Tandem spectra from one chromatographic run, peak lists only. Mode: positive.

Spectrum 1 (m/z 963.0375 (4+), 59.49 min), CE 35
900.2452 | 159; 905.6420 | 265; 933.8602 | 405; 1036.6949 | 222; 1094.8484 | 81
1137.1698 | 164; 1207.4133 | 230; 1378.6019 | 156; 1840.4938 | 116; 1860.7024 | 146
1924.1886 | 176; 1940.6276 | 999; 1943.8264 | 127; 1965.3314 | 152; 1966.8593 | 94
1970.3048 | 76; 1974.5051 | 507; 1976.1897 | 87; 1978.2117 | 87; 1978.9685 | 326
1983.5021 | 145; 1984.3104 | 190; 1985.3109 | 188; 1986.0424 | 193; 1986.6472 | 109
1991.6423 | 130; 1996.5697 | 894; 1997.7172 | 184

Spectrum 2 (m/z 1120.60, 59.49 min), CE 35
918.4889 | 319; 929.2294 | 318; 935.3521 | 590; 990.0919 | 396; 1025.6931 | 896
1034.4894 | 611; 1050.9442 | 937; 1092.9443 | 999; 1102.2139 | 488

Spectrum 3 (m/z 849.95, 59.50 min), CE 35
341.2806 | 999; 404.7808 | 428; 595.0240 | 138; 649.1253 | 71; 669.1816 | 106
745.8868 | 176; 787.6859 | 867; 789.6707 | 124; 794.7413 | 256; 814.0620 | 188
817.6047 | 225; 831.7895 | 82

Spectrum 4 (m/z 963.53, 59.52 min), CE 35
497.8812 | 39; 614.7726 | 41; 632.8873 | 41; 656.4260 | 117; 731.0632 | 87
739.7057 | 56; 742.4606 | 84; 780.2724 | 137; 783.1058 | 100; 840.9407 | 213
862.9489 | 298; 864.2490 | 46; 875.8831 | 29; 877.5842 | 308; 886.3004 | 108
888.7838 | 27; 898.6180 | 112; 905.8853 | 467; 916.2480 | 38; 919.6447 | 320
921.7288 | 60; 927.1365 | 151; 928.4922 | 137; 932.4197 | 44; 934.1913 | 999
935.6867 | 125; 937.4128 | 27; 944.9791 | 45

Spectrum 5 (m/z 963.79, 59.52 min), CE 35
489.4742 | 47; 548.1244 | 40; 576.3576 | 37; 699.1110 | 29; 731.3643 | 148
742.8490 | 32; 779.5272 | 42; 781.6207 | 67; 798.6280 | 61; 834.6364 | 28
853.8644 | 233; 862.9039 | 154; 867.1815 | 187; 882.1329 | 84; 890.8995 | 66
891.7579 | 45; 898.5709 | 148; 900.2647 | 569; 905.9426 | 252; 913.6686 | 208
919.5053 | 913; 921.3369 | 98; 926.8011 | 55; 929.1089 | 185; 934.0193 | 999
934.6636 | 36; 940.1992 | 137; 952.0378 | 31

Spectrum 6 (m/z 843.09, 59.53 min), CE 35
746.8540 | 840; 771.0981 | 862; 799.4999 | 999

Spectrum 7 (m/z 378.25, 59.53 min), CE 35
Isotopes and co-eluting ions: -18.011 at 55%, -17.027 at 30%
113.0043 | 96; 116.9621 | 89; 137.0768 | 34; 140.9538 | 35; 145.0285 | 202
150.9559 | 81; 184.8100 | 81; 189.0071 | 200; 191.1583 | 79; 219.9047 | 171
229.0341 | 76; 249.0170 | 36; 262.2379 | 37; 270.8052 | 39; 283.2278 | 47
288.9023 | 571; 294.2399 | 53; 304.2462 | 132; 307.2339 | 92; 318.1940 | 51
329.0807 | 138; 333.9481 | 87; 343.2040 | 417; 346.8075 | 162; 350.2661 | 37
360.2509 | 676; 361.1628 | 999; 369.8696 | 85

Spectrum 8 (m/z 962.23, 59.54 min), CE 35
527.8162 | 193; 622.5898 | 999; 727.4236 | 212; 735.4689 | 321; 741.1880 | 409
742.7159 | 592; 829.3129 | 130; 884.7833 | 387; 930.1785 | 359; 943.2468 | 560
945.3726 | 407

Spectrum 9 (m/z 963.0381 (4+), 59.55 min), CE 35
742.5521 | 150; 891.0908 | 64; 900.4312 | 137; 905.8550 | 146; 919.5861 | 177
929.5549 | 71; 934.0117 | 465; 984.7433 | 107; 1033.5249 | 88; 1036.9248 | 359
1042.2340 | 138; 1137.2970 | 118; 1195.4146 | 138; 1207.3066 | 331; 1378.7183 | 104
1859.6848 | 59; 1888.7948 | 147; 1942.8430 | 116; 1950.6403 | 111; 1951.9055 | 66
1961.1785 | 75; 1965.0946 | 104; 1968.5729 | 325; 1970.2053 | 149; 1981.3713 | 232
1985.3978 | 999; 1987.3148 | 149; 1999.5319 | 139

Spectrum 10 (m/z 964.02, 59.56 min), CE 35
394.1190 | 57; 552.6068 | 57; 574.3004 | 70; 633.3040 | 81; 712.1033 | 36
731.2507 | 60; 732.0762 | 60; 742.5038 | 61; 743.5262 | 75; 782.3131 | 44
798.0461 | 103; 827.4490 | 52; 846.9294 | 70; 862.6839 | 74; 864.7322 | 38
886.5457 | 47; 894.9172 | 142; 898.8408 | 133; 900.5579 | 755; 905.6429 | 59
918.2999 | 129; 919.6041 | 551; 920.3900 | 44; 922.8906 | 54; 934.2420 | 999
935.2100 | 59; 936.3149 | 45; 941.3500 | 42

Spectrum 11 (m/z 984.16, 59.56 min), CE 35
325.2426 | 77; 632.8525 | 288; 637.8528 | 37; 654.7570 | 372; 731.4592 | 70
742.2852 | 255; 937.5242 | 145; 938.3712 | 278; 941.4933 | 100; 955.6893 | 82
960.4146 | 999; 963.5959 | 51; 965.6904 | 321; 966.6567 | 40

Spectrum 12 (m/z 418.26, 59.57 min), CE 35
239.0262 | 79; 277.0674 | 22; 290.9760 | 42; 325.2232 | 20; 337.2609 | 52
339.3594 | 49; 341.3399 | 43; 351.1444 | 495; 355.2370 | 145; 369.1897 | 522
373.2126 | 29; 374.4378 | 22; 377.0977 | 42; 382.7849 | 61; 387.0414 | 25
389.7714 | 29; 400.2001 | 999; 401.0053 | 87; 403.2951 | 20; 409.9303 | 44

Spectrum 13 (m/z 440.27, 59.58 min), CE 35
149.0218 | 274; 171.1162 | 218; 172.9781 | 166; 263.8543 | 91; 267.0928 | 109
292.0980 | 215; 318.7409 | 289; 327.2348 | 157; 341.0518 | 173; 346.3825 | 108
350.1384 | 254; 351.1666 | 497; 353.2437 | 131; 360.3120 | 127; 362.1929 | 310
369.0998 | 114; 379.2581 | 114; 380.4577 | 116; 383.3842 | 248; 387.0907 | 999
398.7782 | 106; 403.3562 | 114; 404.2061 | 156; 404.9869 | 577; 422.0746 | 832
423.3705 | 126; 425.6703 | 415; 431.4916 | 168

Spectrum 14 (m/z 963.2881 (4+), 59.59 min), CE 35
783.7887 | 102; 862.5703 | 219; 881.9721 | 125; 898.9506 | 136; 900.4047 | 246
902.8336 | 97; 905.7486 | 297; 919.5969 | 306; 926.9688 | 148; 934.1601 | 572
984.9722 | 112; 1037.0134 | 139; 1094.9141 | 145; 1137.3607 | 764; 1195.4193 | 295
1207.4911 | 999; 1922.7883 | 410; 1928.5922 | 151; 1948.9622 | 121; 1952.4006 | 108
1956.2772 | 146; 1960.9977 | 584; 1965.6671 | 132; 1976.5504 | 936; 1983.5538 | 539
1986.4908 | 301; 1995.1129 | 100; 1995.8650 | 185

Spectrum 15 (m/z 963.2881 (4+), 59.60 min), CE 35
576.6696 | 78; 803.5628 | 55; 856.5064 | 54; 900.7484 | 219; 905.9594 | 192
907.4988 | 44; 919.6121 | 107; 934.0322 | 638; 964.8029 | 64; 985.3708 | 71
1037.0341 | 327; 1094.5706 | 54; 1131.4736 | 53; 1137.2109 | 367; 1151.8835 | 110
1195.2043 | 89; 1207.4510 | 879; 1253.8909 | 48; 1766.2037 | 56; 1923.7874 | 121
1934.3815 | 70; 1946.6512 | 60; 1974.4182 | 999; 1975.3146 | 206; 1982.9994 | 182
1989.8342 | 171; 1991.3961 | 204; 1994.2584 | 292

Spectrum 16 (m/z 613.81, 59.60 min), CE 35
211.1697 | 157; 293.9945 | 199; 307.2068 | 281; 320.9797 | 181; 331.2858 | 449
367.3471 | 564; 387.2054 | 305; 391.3664 | 277; 409.4130 | 218; 439.0114 | 344
468.5571 | 318; 479.4117 | 500; 486.2635 | 665; 550.3668 | 198; 555.9346 | 505
575.5843 | 754; 584.6871 | 150; 595.3207 | 419; 596.2925 | 999; 601.9538 | 213

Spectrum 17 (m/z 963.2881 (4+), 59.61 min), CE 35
785.2620 | 78; 853.1735 | 90; 894.4770 | 80; 900.6402 | 300; 905.7583 | 156
919.6779 | 189; 934.1414 | 999; 984.9387 | 100; 1037.1191 | 339; 1055.8558 | 101
1079.4543 | 126; 1096.6252 | 83; 1137.1459 | 484; 1137.7736 | 411; 1151.6558 | 78
1196.2177 | 115; 1207.5115 | 921; 1208.3778 | 145; 1350.4489 | 137; 1905.5013 | 90
1956.1705 | 922; 1975.6379 | 159; 1978.6476 | 104; 1980.1537 | 462; 1989.7772 | 475
1990.8973 | 126; 1996.2836 | 135; 1997.6091 | 248

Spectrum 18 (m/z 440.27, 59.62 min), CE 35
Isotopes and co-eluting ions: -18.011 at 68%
135.1150 | 53; 148.1214 | 77; 156.8460 | 55; 160.8393 | 62; 182.8717 | 29
211.1931 | 84; 217.1646 | 66; 218.7521 | 81; 253.1862 | 42; 258.9284 | 67
301.0844 | 173; 310.0526 | 92; 333.3437 | 34; 345.9706 | 51; 351.1552 | 27
356.7856 | 48; 366.8128 | 95; 368.9280 | 50; 380.3967 | 183; 385.7677 | 129
387.6725 | 152; 393.3730 | 60; 394.4205 | 71; 397.3949 | 60; 399.4798 | 50
404.8417 | 322; 408.7289 | 83; 422.0561 | 999

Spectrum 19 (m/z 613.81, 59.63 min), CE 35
277.1165 | 101; 329.0765 | 98; 415.3220 | 193; 433.7413 | 548; 463.1398 | 178
465.4186 | 154; 470.1863 | 229; 481.0449 | 76; 508.9642 | 467; 523.1744 | 243
530.5126 | 639; 534.6616 | 230; 541.0662 | 247; 567.9991 | 83; 571.6531 | 202
575.1041 | 251; 577.0129 | 228; 577.7403 | 542; 587.8409 | 570; 589.1378 | 448
595.3984 | 999; 596.3395 | 735; 605.0855 | 798

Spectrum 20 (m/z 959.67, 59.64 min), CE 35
502.8967 | 560; 540.1707 | 230; 632.3529 | 194; 682.2026 | 307; 706.5358 | 146
732.0176 | 110; 763.7249 | 391; 829.0438 | 445; 838.1396 | 684; 880.0600 | 273
901.4108 | 837; 919.9005 | 930; 922.6544 | 999; 941.9354 | 470

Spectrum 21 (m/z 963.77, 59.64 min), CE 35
432.6799 | 74; 447.1389 | 62; 489.1176 | 74; 576.2282 | 32; 606.9253 | 33
625.5500 | 72; 633.0787 | 28; 687.4254 | 110; 730.8868 | 136; 797.0862 | 218
805.3004 | 31; 829.9376 | 87; 863.0804 | 33; 864.5196 | 65; 891.5748 | 30
898.6590 | 140; 900.6496 | 103; 905.6934 | 220; 907.7908 | 28; 911.0000 | 30
914.0881 | 75; 919.8632 | 260; 920.9834 | 41; 934.0234 | 999; 934.7750 | 46
935.6532 | 87; 941.1891 | 32; 942.1342 | 38

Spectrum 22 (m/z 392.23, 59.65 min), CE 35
112.8653 | 101; 136.9363 | 186; 139.0255 | 115; 148.9793 | 999; 149.9768 | 452
155.1725 | 131; 168.1030 | 150; 169.1902 | 144; 233.1208 | 113; 233.9482 | 153
260.7634 | 840; 261.7227 | 257; 273.2577 | 124; 276.1738 | 287; 278.9593 | 375
280.0427 | 452; 304.2306 | 200; 325.2002 | 196; 328.8768 | 127; 334.2451 | 297
343.2784 | 436; 348.2445 | 104; 356.7623 | 464; 359.4319 | 111; 360.8941 | 99
374.1882 | 980; 375.2037 | 853; 383.4119 | 672

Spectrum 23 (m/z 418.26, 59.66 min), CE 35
168.9250 | 32; 189.1222 | 37; 312.7501 | 39; 325.2307 | 52; 330.3261 | 26
351.1759 | 503; 355.2494 | 144; 369.1468 | 531; 372.9456 | 36; 377.2561 | 22
382.9850 | 62; 386.3805 | 46; 387.4229 | 40; 400.2729 | 999; 401.2605 | 58

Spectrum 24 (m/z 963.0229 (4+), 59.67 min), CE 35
547.8403 | 89; 898.7866 | 67; 900.1183 | 83; 900.7507 | 249; 905.7753 | 259
919.4200 | 287; 933.8953 | 436; 1036.9639 | 259; 1055.7385 | 104; 1095.1290 | 102
1137.3365 | 929; 1151.9269 | 129; 1195.7062 | 110; 1207.5111 | 999; 1349.6508 | 89
1350.4196 | 157; 1791.6718 | 72; 1881.4088 | 159; 1929.1418 | 80; 1951.1781 | 109
1952.9874 | 91; 1960.1149 | 404; 1960.7684 | 432; 1973.1124 | 100; 1976.1742 | 318
1988.0140 | 136; 1992.9822 | 111; 1999.5250 | 302

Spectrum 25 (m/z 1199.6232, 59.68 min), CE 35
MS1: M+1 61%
369.3549 | 45; 396.9714 | 37; 453.2015 | 143; 471.1386 | 56; 491.3712 | 313
542.5665 | 76; 552.6923 | 72; 567.4761 | 101; 570.2212 | 156; 613.7064 | 45
638.6377 | 37; 643.3376 | 57; 681.9951 | 58; 709.4102 | 548; 735.3392 | 999
747.5981 | 41; 772.6085 | 55; 790.6087 | 103; 806.4848 | 476; 887.4469 | 56
892.5768 | 87; 917.8058 | 63; 925.9299 | 63; 935.5793 | 162; 963.3702 | 105
1034.5574 | 721; 1111.3004 | 48; 1161.3708 | 81

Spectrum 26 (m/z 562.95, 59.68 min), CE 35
186.7813 | 81; 189.8280 | 75; 234.9026 | 261; 268.7877 | 148; 338.1320 | 260
346.8863 | 170; 385.3982 | 96; 389.4174 | 221; 403.3035 | 136; 411.1802 | 206
423.3099 | 178; 426.5051 | 300; 449.3635 | 85; 475.4189 | 188; 487.0908 | 176
509.1741 | 113; 514.3505 | 115; 515.7800 | 120; 517.2988 | 146; 519.4864 | 163
522.2514 | 213; 526.4334 | 334; 527.0446 | 485; 528.8460 | 171; 531.6569 | 107
533.3927 | 117; 544.5019 | 572; 545.4019 | 999

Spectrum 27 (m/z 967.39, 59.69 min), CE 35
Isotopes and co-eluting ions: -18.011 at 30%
309.0591 | 174; 393.6522 | 82; 920.1462 | 448; 949.3078 | 92; 951.9360 | 999

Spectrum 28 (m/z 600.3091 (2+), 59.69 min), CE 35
177.1216 | 40; 265.3146 | 44; 294.8296 | 44; 367.4186 | 51; 394.2317 | 168
395.1322 | 80; 465.1985 | 820; 491.2657 | 445; 517.8036 | 114; 518.5272 | 43
541.0922 | 69; 554.4493 | 63; 565.6282 | 41; 570.6399 | 66; 583.3887 | 166
589.0280 | 67; 709.3939 | 597; 710.3708 | 83; 735.4064 | 999; 736.3753 | 211
743.0589 | 76; 806.6425 | 161; 876.9726 | 60; 935.3923 | 73; 936.8571 | 41
1034.5812 | 275; 1035.6785 | 273; 1083.7596 | 55

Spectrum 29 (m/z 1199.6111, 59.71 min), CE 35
392.4675 | 34; 453.4455 | 26; 460.1836 | 48; 471.3721 | 47; 488.3390 | 32
491.3609 | 226; 538.9553 | 52; 542.2699 | 53; 570.4335 | 197; 636.7331 | 23
641.4819 | 98; 709.2922 | 194; 719.0696 | 74; 735.4248 | 999; 790.6812 | 99
806.4316 | 102; 864.3160 | 24; 869.6279 | 94; 907.2131 | 41; 935.4780 | 69
937.4596 | 41; 989.8104 | 32; 1006.7961 | 40; 1016.1235 | 51; 1034.5984 | 688
1091.1422 | 85; 1116.8840 | 47; 1181.7521 | 55

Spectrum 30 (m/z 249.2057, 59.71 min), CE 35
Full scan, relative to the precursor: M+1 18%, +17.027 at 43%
100.9449 | 96; 114.8519 | 334; 116.9169 | 118; 158.8022 | 27; 173.0166 | 999
175.0241 | 165; 193.2229 | 30; 203.0278 | 24; 221.1286 | 31; 231.0766 | 148

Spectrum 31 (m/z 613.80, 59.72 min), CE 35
245.1269 | 58; 266.2740 | 45; 286.2337 | 54; 323.8604 | 135; 335.3367 | 59
381.1288 | 287; 413.4083 | 220; 443.2788 | 108; 444.0388 | 36; 461.4384 | 123
469.3593 | 209; 474.3306 | 81; 507.2256 | 184; 509.2872 | 99; 515.5113 | 99
532.0312 | 404; 564.3640 | 78; 565.9387 | 105; 574.7800 | 50; 576.6813 | 132
586.8329 | 139; 594.7249 | 999; 595.7448 | 36

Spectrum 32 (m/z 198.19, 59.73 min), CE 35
68.9359 | 138; 71.8938 | 74; 78.9573 | 188; 80.9355 | 262; 82.0565 | 77
82.9680 | 968; 86.0858 | 161; 92.9423 | 307; 95.0299 | 366; 96.9824 | 999
106.9991 | 850; 109.0326 | 231; 111.0094 | 417; 114.0991 | 317; 121.0584 | 318
122.0256 | 70; 124.0938 | 79; 124.8822 | 167; 128.1004 | 318; 135.0710 | 149
152.0813 | 87; 156.1906 | 208; 156.9425 | 85; 162.0255 | 69; 163.0498 | 231
169.9705 | 152; 180.1082 | 508; 181.0759 | 218

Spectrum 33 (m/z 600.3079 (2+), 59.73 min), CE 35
240.2892 | 37; 295.2551 | 131; 298.4955 | 49; 346.1979 | 21; 366.9976 | 49
394.2232 | 125; 465.3248 | 115; 475.1516 | 48; 491.4500 | 440; 498.7567 | 30
500.1464 | 57; 510.5610 | 107; 512.5283 | 108; 515.4370 | 55; 554.2908 | 51
582.1120 | 101; 595.5622 | 59; 709.4418 | 678; 710.5275 | 26; 735.3674 | 811
769.4156 | 27; 806.3404 | 253; 826.8803 | 25; 1034.6295 | 999

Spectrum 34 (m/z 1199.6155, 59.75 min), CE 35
428.3157 | 92; 473.0300 | 49; 481.3416 | 57; 491.3778 | 80; 511.2897 | 48
534.3347 | 71; 542.4285 | 141; 570.4451 | 305; 572.4562 | 23; 610.5270 | 73
620.3947 | 86; 638.6084 | 47; 664.2767 | 79; 681.3262 | 61; 709.2256 | 374
711.8842 | 29; 717.6032 | 121; 719.4092 | 36; 722.5629 | 86; 735.4996 | 999
806.4465 | 46; 810.5985 | 63; 935.2920 | 82; 1034.5511 | 903; 1181.5688 | 66

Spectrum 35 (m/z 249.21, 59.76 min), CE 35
116.9445 | 47; 172.9176 | 999; 174.8898 | 129; 193.1003 | 27; 203.1154 | 37
231.1266 | 172

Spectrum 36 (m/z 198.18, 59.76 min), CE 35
66.9689 | 114; 68.9463 | 256; 72.0880 | 260; 80.9058 | 434; 82.9348 | 828
84.8913 | 152; 85.9653 | 112; 93.0642 | 473; 94.9227 | 432; 96.9896 | 739
100.0096 | 295; 106.9119 | 584; 108.9816 | 183; 110.8986 | 623; 114.1466 | 273
121.0199 | 583; 124.9933 | 193; 128.1223 | 321; 135.0784 | 75; 136.9877 | 102
138.0423 | 195; 138.9739 | 78; 142.1641 | 90; 152.0957 | 110; 156.0646 | 403
162.9551 | 548; 170.0219 | 166; 180.0583 | 999

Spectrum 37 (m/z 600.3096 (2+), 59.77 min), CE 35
318.2514 | 24; 329.1454 | 30; 344.3840 | 45; 394.3858 | 44; 437.2130 | 75
464.6936 | 45; 465.2975 | 567; 490.6422 | 45; 491.3276 | 256; 500.0525 | 28
507.9506 | 34; 517.8024 | 143; 545.9023 | 97; 559.0364 | 47; 570.5350 | 49
581.4087 | 183; 582.1553 | 114; 582.9571 | 27; 709.4053 | 793; 735.5245 | 999
736.5860 | 43; 743.4023 | 170; 801.3437 | 29; 806.5019 | 172; 935.1937 | 124
952.8040 | 86; 1034.6199 | 631; 1035.7783 | 46

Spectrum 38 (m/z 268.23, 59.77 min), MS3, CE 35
212.0169 | 999; 252.0219 | 74

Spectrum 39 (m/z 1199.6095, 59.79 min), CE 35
396.8638 | 80; 425.1584 | 121; 453.2751 | 118; 491.2872 | 90; 511.2741 | 51
517.5355 | 69; 541.7716 | 49; 566.9989 | 118; 570.4643 | 136; 622.6005 | 61
638.3279 | 109; 659.6680 | 51; 691.1923 | 57; 709.5537 | 426; 735.3723 | 999
740.5691 | 106; 806.4850 | 231; 864.5591 | 53; 892.3541 | 70; 917.4880 | 81
935.7535 | 234; 963.6287 | 58; 1006.7664 | 73; 1016.7092 | 119; 1034.5883 | 636
1089.5560 | 89; 1133.8698 | 119; 1181.5720 | 58

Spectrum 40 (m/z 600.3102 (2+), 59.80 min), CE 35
286.3660 | 48; 309.1904 | 55; 321.0869 | 29; 327.2469 | 26; 349.2546 | 32
350.2751 | 28; 367.0762 | 55; 385.1662 | 53; 394.2195 | 103; 436.8739 | 97
465.2433 | 608; 470.8544 | 52; 481.0299 | 29; 491.4042 | 406; 540.6349 | 37
541.8597 | 35; 562.4855 | 44; 564.0595 | 30; 567.0402 | 32; 582.1794 | 49
616.8698 | 26; 638.8477 | 37; 664.4427 | 26; 709.4540 | 846; 735.4743 | 999
806.3010 | 164; 935.2915 | 87; 1034.4340 | 713

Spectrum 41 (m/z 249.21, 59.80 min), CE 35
116.9627 | 39; 173.0177 | 999; 175.1391 | 28; 190.9542 | 32; 202.9166 | 35
206.9761 | 78; 220.8781 | 41; 231.0891 | 91; 232.2124 | 38

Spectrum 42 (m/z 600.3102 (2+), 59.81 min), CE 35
186.8781 | 60; 226.1203 | 125; 304.7956 | 45; 437.2274 | 209; 465.2117 | 877
466.1723 | 199; 491.2908 | 308; 518.4523 | 101; 552.5724 | 103; 577.5397 | 178
583.3858 | 384; 614.2031 | 98; 639.3721 | 56; 709.4559 | 374; 710.6914 | 76
735.5399 | 999; 736.2211 | 292; 806.2504 | 221; 807.3774 | 53; 835.1681 | 48
935.7454 | 41; 1034.5054 | 712; 1035.6221 | 251

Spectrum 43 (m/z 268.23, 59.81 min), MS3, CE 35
212.0608 | 999; 252.1594 | 69

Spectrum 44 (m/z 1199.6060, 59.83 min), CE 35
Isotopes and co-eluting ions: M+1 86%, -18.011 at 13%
341.2704 | 120; 425.0850 | 146; 437.8223 | 204; 453.3514 | 179; 491.3213 | 180
496.2081 | 125; 542.3983 | 266; 570.2844 | 257; 610.4625 | 185; 637.8279 | 171
640.2947 | 198; 673.6469 | 86; 681.4906 | 391; 691.6127 | 127; 709.5465 | 971
735.2927 | 999; 735.8950 | 209; 740.2466 | 120; 790.4265 | 109; 806.4353 | 536
864.5588 | 113; 905.4720 | 160; 989.5293 | 109; 1016.5560 | 316; 1030.6254 | 383
1034.4526 | 843; 1116.5834 | 116; 1135.0729 | 124

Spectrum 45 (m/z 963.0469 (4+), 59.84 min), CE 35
1207.3162 | 23; 1926.5385 | 25; 1937.4783 | 25; 1945.7317 | 62; 1954.0779 | 26
1993.7196 | 999; 1996.1882 | 133; 1999.5300 | 41

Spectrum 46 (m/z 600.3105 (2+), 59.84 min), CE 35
295.3298 | 71; 309.2469 | 43; 353.2470 | 65; 366.3561 | 36; 394.1144 | 104
437.7202 | 99; 453.3560 | 38; 465.0952 | 825; 465.8624 | 34; 491.2243 | 524
492.5109 | 149; 518.0659 | 52; 554.2539 | 29; 562.3375 | 35; 583.0656 | 79
709.3990 | 811; 710.3001 | 175; 735.3192 | 999; 736.4827 | 394; 791.6263 | 47
806.2690 | 70; 807.6746 | 36; 935.5078 | 178; 936.1215 | 35; 936.7756 | 114
1034.4169 | 510; 1035.5792 | 186; 1070.7151 | 43

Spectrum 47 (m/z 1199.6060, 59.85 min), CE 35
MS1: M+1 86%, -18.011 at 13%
471.2264 | 95; 491.2328 | 310; 530.7722 | 48; 539.3041 | 47; 542.1859 | 94
563.5286 | 48; 570.3824 | 241; 610.5824 | 64; 648.3523 | 49; 674.5538 | 116
681.5242 | 93; 709.4525 | 330; 710.4225 | 237; 735.4549 | 999; 736.4838 | 347
806.2446 | 113; 806.8561 | 52; 865.6881 | 106; 905.4865 | 94; 935.7396 | 135
936.6273 | 46; 1034.5927 | 723; 1035.5157 | 250; 1041.9824 | 44; 1052.6072 | 44
1085.7682 | 49; 1120.4530 | 83; 1181.7526 | 80

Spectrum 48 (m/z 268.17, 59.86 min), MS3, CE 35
212.1332 | 999; 252.1826 | 86

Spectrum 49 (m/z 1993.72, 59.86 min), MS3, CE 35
1862.1033 | 33; 1866.0530 | 20; 1879.1125 | 79; 1907.8542 | 999; 1914.0627 | 37
1926.2473 | 584; 1937.7839 | 28; 1955.3062 | 27; 1961.3650 | 41; 1963.3784 | 43
1967.9214 | 63; 1971.4275 | 721; 1975.4541 | 97; 1978.6287 | 54; 1979.6035 | 48
1990.5649 | 244

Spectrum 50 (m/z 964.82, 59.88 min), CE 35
650.5758 | 80; 658.1341 | 84; 712.7494 | 74; 742.4498 | 222; 796.3095 | 42
798.0255 | 256; 806.3658 | 45; 807.2305 | 168; 808.1586 | 204; 809.3983 | 57
845.5253 | 251; 855.3700 | 52; 856.3911 | 157; 863.4232 | 537; 865.7648 | 315
868.1880 | 416; 894.6227 | 43; 896.4747 | 51; 898.1655 | 49; 899.5234 | 39
901.0792 | 726; 901.7794 | 406; 907.0619 | 54; 919.8808 | 83; 920.5352 | 517
927.9505 | 418; 934.6727 | 999; 948.3725 | 52

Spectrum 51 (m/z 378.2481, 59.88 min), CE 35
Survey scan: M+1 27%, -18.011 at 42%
112.9215 | 93; 116.9913 | 100; 127.1671 | 75; 132.9519 | 220; 136.9539 | 150
155.1374 | 235; 156.9424 | 107; 163.1516 | 49; 216.1730 | 59; 217.1130 | 58
225.0855 | 81; 241.2498 | 66; 255.0999 | 151; 268.9834 | 76; 273.2082 | 81
277.2206 | 71; 289.0475 | 520; 304.1790 | 49; 312.8462 | 52; 314.8757 | 89
321.3230 | 110; 325.3705 | 48; 328.9015 | 328; 343.1245 | 258; 347.0412 | 47
360.2674 | 465; 361.0137 | 999; 362.6824 | 126

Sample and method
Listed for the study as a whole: food metagenome, blank sample
MS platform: LTQ-FT (Thermo Fisher Scientific)
Sample: organism: food metagenome; food: Yogurt
Title: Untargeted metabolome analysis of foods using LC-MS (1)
